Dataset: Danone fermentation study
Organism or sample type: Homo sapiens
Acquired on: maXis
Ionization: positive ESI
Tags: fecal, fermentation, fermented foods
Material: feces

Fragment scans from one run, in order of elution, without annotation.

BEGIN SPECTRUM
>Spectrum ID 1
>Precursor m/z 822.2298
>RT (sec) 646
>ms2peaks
87.044 ... 528
337.097 ... 241
478.988 ... 199
798.532 ... 222
802.869 ... 352
803.223 ... 367
819.897 ... 651
820.153 ... 241
820.225 ... 697
820.564 ... 999
END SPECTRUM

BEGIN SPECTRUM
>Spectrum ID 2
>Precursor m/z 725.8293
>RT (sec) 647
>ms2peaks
117.090 ... 52
505.331 ... 41
685.436 ... 109
686.434 ... 44
706.149 ... 46
723.163 ... 41
723.497 ... 62
723.840 ... 102
724.177 ... 119
725.830 ... 999
END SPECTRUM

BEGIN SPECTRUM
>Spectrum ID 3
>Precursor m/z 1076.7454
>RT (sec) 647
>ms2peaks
87.044 ... 39
707.451 ... 27
969.650 ... 31
1053.226 ... 33
1054.210 ... 31
1073.252 ... 109
1073.749 ... 111
1074.262 ... 141
1074.758 ... 149
1076.738 ... 999
END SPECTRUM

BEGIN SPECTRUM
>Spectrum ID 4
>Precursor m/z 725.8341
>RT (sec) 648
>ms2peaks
87.044 ... 44
157.122 ... 41
685.439 ... 66
686.442 ... 39
706.479 ... 33
723.161 ... 44
723.501 ... 53
723.846 ... 91
724.180 ... 124
725.833 ... 999
END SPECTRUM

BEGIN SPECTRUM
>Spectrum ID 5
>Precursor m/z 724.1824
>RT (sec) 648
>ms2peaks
99.080 ... 364
101.097 ... 348
115.074 ... 382
438.288 ... 328
496.328 ... 338
563.378 ... 362
621.424 ... 625
679.466 ... 421
685.436 ... 999
724.182 ... 737
END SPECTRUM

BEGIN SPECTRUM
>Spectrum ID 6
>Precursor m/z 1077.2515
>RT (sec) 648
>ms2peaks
87.044 ... 29
621.423 ... 30
1053.213 ... 31
1073.248 ... 44
1073.750 ... 71
1074.271 ... 76
1074.778 ... 91
1075.264 ... 81
1075.733 ... 512
1077.255 ... 999
END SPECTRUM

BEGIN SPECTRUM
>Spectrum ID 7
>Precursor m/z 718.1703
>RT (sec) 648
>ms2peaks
81.033 ... 217
99.082 ... 297
244.169 ... 299
267.173 ... 276
389.254 ... 372
447.295 ... 229
679.460 ... 440
715.480 ... 860
715.820 ... 999
716.151 ... 368
END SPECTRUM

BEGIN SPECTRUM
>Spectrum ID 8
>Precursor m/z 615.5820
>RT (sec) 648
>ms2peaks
87.044 ... 90
99.073 ... 36
319.206 ... 34
523.374 ... 41
561.309 ... 36
611.901 ... 64
612.389 ... 96
612.910 ... 133
613.419 ... 36
615.584 ... 999
END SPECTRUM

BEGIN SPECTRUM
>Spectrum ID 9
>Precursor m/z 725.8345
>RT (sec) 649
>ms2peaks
87.044 ... 29
117.091 ... 31
215.144 ... 29
447.296 ... 26
685.440 ... 57
723.167 ... 32
723.502 ... 31
723.842 ... 87
724.179 ... 100
725.834 ... 999
END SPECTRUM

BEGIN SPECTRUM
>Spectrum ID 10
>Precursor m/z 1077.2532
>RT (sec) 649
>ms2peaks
87.043 ... 53
796.564 ... 27
1073.251 ... 30
1073.284 ... 26
1073.764 ... 78
1074.268 ... 111
1074.765 ... 91
1075.279 ... 43
1075.731 ... 301
1077.255 ... 999
END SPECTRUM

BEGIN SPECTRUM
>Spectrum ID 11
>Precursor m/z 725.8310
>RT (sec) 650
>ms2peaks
117.090 ... 32
305.869 ... 24
438.287 ... 20
679.461 ... 20
685.433 ... 51
686.441 ... 20
723.496 ... 26
723.847 ... 61
724.180 ... 95
725.831 ... 999
END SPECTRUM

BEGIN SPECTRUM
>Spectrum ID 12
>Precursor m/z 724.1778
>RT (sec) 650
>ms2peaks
117.089 ... 285
175.134 ... 323
325.219 ... 419
438.287 ... 300
447.294 ... 420
467.307 ... 312
621.419 ... 294
679.459 ... 382
685.440 ... 579
724.176 ... 999
END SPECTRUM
